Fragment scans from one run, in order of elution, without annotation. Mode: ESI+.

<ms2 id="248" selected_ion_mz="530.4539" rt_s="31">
<m_z>111.1167 137.1069 149.1012 152.1125 159.1283 163.1278 165.1010 173.0903 177.0959 185.1680 187.9455 191.1147 205.1276 209.1283 219.1866 224.9310 292.2153 397.0228 401.3441 429.3866 512.4383 530.4509</m_z>
<rel>49 25 25 25 25 25 98 25 25 25 25 49 49 25 25 25 73 49 49 98 49 1000</rel>
</ms2>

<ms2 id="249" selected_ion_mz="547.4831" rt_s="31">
<m_z>67.0565 69.0716 81.0668 95.0851 97.1033 121.1076 123.1219 135.1197 149.1390 159.1230 176.1993 219.2137 237.2289 285.3089 292.2177 311.2668 456.3743 512.4319 528.5332 530.4509 532.3850</m_z>
<rel>17 17 17 26 17 34 26 34 17 17 17 26 67 17 26 17 17 17 17 1000 17</rel>
</ms2>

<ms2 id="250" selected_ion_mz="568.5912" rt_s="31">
<m_z>123.1188 125.1354 137.1365 146.0861 149.1390 209.1303 223.1535 237.2310 239.1115 251.2132 266.2649 283.2687 284.3151 301.3181 312.3388 340.3688 530.4606 532.5795 547.4979 550.4548 550.5900 568.5917</m_z>
<rel>11 11 11 11 11 11 11 22 11 11 11 55 22 22 72 22 241 22 55 33 22 1000</rel>
</ms2>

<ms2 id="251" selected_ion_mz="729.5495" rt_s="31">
<m_z>237.2332 265.2660 430.2520 458.2797 568.5883 573.7675 575.5261</m_z>
<rel>13 13 25 18 77 13 1000</rel>
</ms2>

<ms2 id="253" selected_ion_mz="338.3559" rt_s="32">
<m_z>43.0563 55.0573 57.0734 67.0564 69.0727 71.0879 81.0718 83.0885 85.1042 93.0717 95.0891 97.1060 100.0796 107.0901 109.1051 111.1195 114.0962 121.1060 123.1218 128.1115 135.1212 149.1406</m_z>
<rel>153 246 471 238 964 479 433 1000 202 192 484 569 319 218 265 221 340 280 130 143 326 214</rel>
</ms2>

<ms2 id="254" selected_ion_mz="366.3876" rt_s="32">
<m_z>55.0573 57.0724 67.0553 69.0715 71.0879 81.0705 83.0885 85.1029 95.0877 97.1060 100.0824 107.0872 109.1021 111.1195 114.0947 121.1075 123.1202 128.1115 135.1212 149.1354 303.3191 338.3595</m_z>
<rel>215 377 178 1000 480 493 825 226 630 680 307 233 382 444 334 296 179 250 325 215 185 216</rel>
</ms2>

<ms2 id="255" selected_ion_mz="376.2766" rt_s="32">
<m_z>57.0713 209.1362 218.1349 275.1878 292.2126 293.1984 302.1991 358.2650 376.2819</m_z>
<rel>44 52 10 19 87 122 227 24 1000</rel>
</ms2>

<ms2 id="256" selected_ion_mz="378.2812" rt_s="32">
<m_z>57.0713 209.1382 275.1878 292.2174 293.1960 295.2016 302.1967 304.2058 358.2623 376.2764 378.2828</m_z>
<rel>15 25 15 43 54 11 123 19 15 1000 203</rel>
</ms2>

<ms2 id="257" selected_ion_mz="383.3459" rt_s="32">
<m_z>57.0724 69.0738 71.0868 81.0705 83.0847 93.0703 95.0877 107.0858 109.1051 121.1060 123.1202 135.1196 145.1075 159.1264 247.2571 295.2040 303.2016 304.2009 360.2655 365.3354 378.2801 383.3454</m_z>
<rel>100 40 60 60 40 40 60 60 80 60 60 60 60 60 60 60 80 134 60 100 1000 348</rel>
</ms2>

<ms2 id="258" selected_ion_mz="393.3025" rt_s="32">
<m_z>57.0713 209.1362 292.2126 293.1984 302.1991 358.2650 375.1214 376.3037 377.2694</m_z>
<rel>14 25 37 87 118 25 12 1000 29</rel>
</ms2>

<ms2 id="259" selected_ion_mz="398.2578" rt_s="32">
<m_z>292.2126 293.1960 302.2016 376.2764 398.2584</m_z>
<rel>21 21 34 1000 439</rel>
</ms2>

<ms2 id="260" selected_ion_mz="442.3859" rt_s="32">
<m_z>67.0564 84.0817 241.2086 367.3528 384.3339 398.2584 424.3861 442.3899</m_z>
<rel>14 97 14 14 23 1000 14 55</rel>
</ms2>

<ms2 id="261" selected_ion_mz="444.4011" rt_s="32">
<m_z>58.0297 69.0470 81.0705 84.0804 95.0877 133.1063 135.1196 147.1205 149.1337 156.1216 159.1228 175.1523 339.3115 367.3555 369.3650 376.2710 408.3735 409.3625 426.3832 427.3647 442.4018 444.4023</m_z>
<rel>18 18 27 18 18 9 18 9 18 9 9 18 18 27 18 36 18 18 189 49 18 1000</rel>
</ms2>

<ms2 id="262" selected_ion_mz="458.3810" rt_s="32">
<m_z>69.0715 81.0705 83.0642 95.0891 107.0974 131.0889 147.1239 175.1653 185.1410 189.1321 201.1714 243.2208 247.2527 269.2035 367.3528 376.2737 393.3710 411.3923 426.4181 440.3704 444.3993 458.3846</m_z>
<rel>82 82 122 82 82 82 122 82 82 82 82 82 82 82 82 204 122 82 122 204 547 1000</rel>
</ms2>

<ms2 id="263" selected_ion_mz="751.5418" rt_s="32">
<m_z>376.2764</m_z>
<rel>1000</rel>
</ms2>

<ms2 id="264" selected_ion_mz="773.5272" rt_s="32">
<m_z>376.2764 398.2584</m_z>
<rel>322 1000</rel>
</ms2>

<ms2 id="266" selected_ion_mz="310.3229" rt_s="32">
<m_z>43.0563 55.0563 57.0713 67.0576 69.0715 71.0891 81.0705 83.0885 85.1068 86.0650 93.0730 95.0905 97.1046 100.0810 107.0945 109.1051 111.1195 114.0947 121.1075 125.1039 135.1245 149.1406</m_z>
<rel>185 301 320 247 1000 279 306 536 120 137 250 416 782 192 94 250 244 174 237 94 190 103</rel>
</ms2>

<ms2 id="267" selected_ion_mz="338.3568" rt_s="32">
<m_z>43.0554 55.0552 57.0713 67.0553 69.0715 71.0879 81.0718 83.0873 85.1029 86.0611 93.0717 95.0877 97.1032 100.0782 107.0887 109.1036 111.1195 114.0932 121.1044 128.1115 135.1212 149.1389</m_z>
<rel>180 245 617 195 1000 436 439 835 204 142 207 441 606 246 199 233 212 252 262 141 302 187</rel>
</ms2>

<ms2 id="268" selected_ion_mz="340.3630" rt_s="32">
<m_z>57.0713 67.0564 69.0715 70.0761 71.0868 81.0730 83.0860 84.0895 93.0744 95.0863 97.1032 100.0810 107.0887 109.1051 111.0840 114.0977 121.1060 125.1023 135.1179 149.1371 303.3117 338.3543</m_z>
<rel>675 379 1000 210 667 386 734 289 298 849 786 334 251 318 454 334 487 300 248 372 258 267</rel>
</ms2>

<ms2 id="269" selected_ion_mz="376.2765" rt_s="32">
<m_z>57.0713 209.1362 218.1349 275.1855 292.2126 293.1984 302.1991 358.2650 376.2764</m_z>
<rel>40 41 7 14 63 94 172 19 1000</rel>
</ms2>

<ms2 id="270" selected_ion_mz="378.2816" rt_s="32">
<m_z>57.0702 209.1362 275.1878 292.2150 293.1984 294.2196 295.2016 302.1991 304.2033 358.2650 376.2737 378.2801</m_z>
<rel>15 23 11 60 53 10 13 126 19 16 1000 376</rel>
</ms2>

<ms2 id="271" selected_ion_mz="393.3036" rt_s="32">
<m_z>57.0713 209.1362 275.1855 292.2126 293.1984 302.1991 358.2623 375.1214 376.3037 377.2721</m_z>
<rel>15 28 13 42 86 132 24 12 1000 32</rel>
</ms2>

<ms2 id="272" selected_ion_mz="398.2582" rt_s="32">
<m_z>292.2126 293.1984 302.2016 376.2791 377.2721 398.2611</m_z>
<rel>12 25 42 1000 10 457</rel>
</ms2>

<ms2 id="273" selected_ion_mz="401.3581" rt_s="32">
<m_z>69.0703 71.0879 81.0718 83.0860 95.0863 97.0686 109.1036 123.1218 135.1196 145.1024 157.1048 159.1228 163.1169 175.1169 177.1312 219.2176 247.2483 253.2061 365.3300 383.3454 398.2556 401.3578</m_z>
<rel>27 26 74 45 97 59 58 24 27 31 33 43 31 70 44 31 23 30 116 229 279 1000</rel>
</ms2>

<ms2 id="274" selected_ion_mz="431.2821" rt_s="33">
<m_z>57.0713 81.0718 83.0885 105.0738 107.0872 119.0854 133.1079 135.1228 205.1294 207.2160 222.1362 231.2172 253.2016 289.1863 306.1895 307.2060 365.3381 373.2565 383.3482 391.2582 401.3607 431.2841</m_z>
<rel>214 20 20 20 20 20 30 30 50 30 50 30 50 1000 317 420 59 56 154 427 506 30</rel>
</ms2>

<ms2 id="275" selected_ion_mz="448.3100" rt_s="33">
<m_z>57.0724 222.1362 289.1887 306.1969 307.2036 330.1964 347.2269 373.2538 376.2737 390.2470 391.2638 408.2685 431.2812</m_z>
<rel>101 14 469 79 142 45 14 23 83 14 1000 14 246</rel>
</ms2>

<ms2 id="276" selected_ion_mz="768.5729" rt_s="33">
<m_z>376.2764 393.3041</m_z>
<rel>1000 379</rel>
</ms2>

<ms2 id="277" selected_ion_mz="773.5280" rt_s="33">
<m_z>376.2737 393.3041 398.2584 773.5322</m_z>
<rel>1000 304 850 11</rel>
</ms2>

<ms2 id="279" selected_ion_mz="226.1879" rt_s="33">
<m_z>55.0583 57.0383 67.0552 69.0702 71.0488 77.0421 79.0547 81.0729 83.0910 91.0543 93.0729 95.0876 97.0698 105.0737 107.0900 109.1005 111.0808 119.0913 121.1027 131.0919 145.1022 149.1369</m_z>
<rel>213 66 714 197 66 66 685 1000 109 222 326 717 109 133 320 109 87 87 243 233 109 87</rel>
</ms2>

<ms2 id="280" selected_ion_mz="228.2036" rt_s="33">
<m_z>41.0387 43.0581 53.0395 55.0541 57.0712 65.0416 67.0540 69.0702 77.0446 79.0547 81.0717 83.0884 85.0665 91.0597 93.0742 95.0876 97.1031 107.0914 109.1034 119.0929 123.1185 133.1061</m_z>
<rel>75 30 30 502 60 30 702 223 45 117 800 215 45 45 206 1000 112 75 649 45 60 60</rel>
</ms2>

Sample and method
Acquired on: ABI Sciex 6600 TripleTOF
Sample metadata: run type: pooled QC; chromatography: Reversed phase; ACQUITY UPLC BEH Amide (100 x 2.1mm,1.7um); treatment: quality control; material: Breast cancer cells
Project: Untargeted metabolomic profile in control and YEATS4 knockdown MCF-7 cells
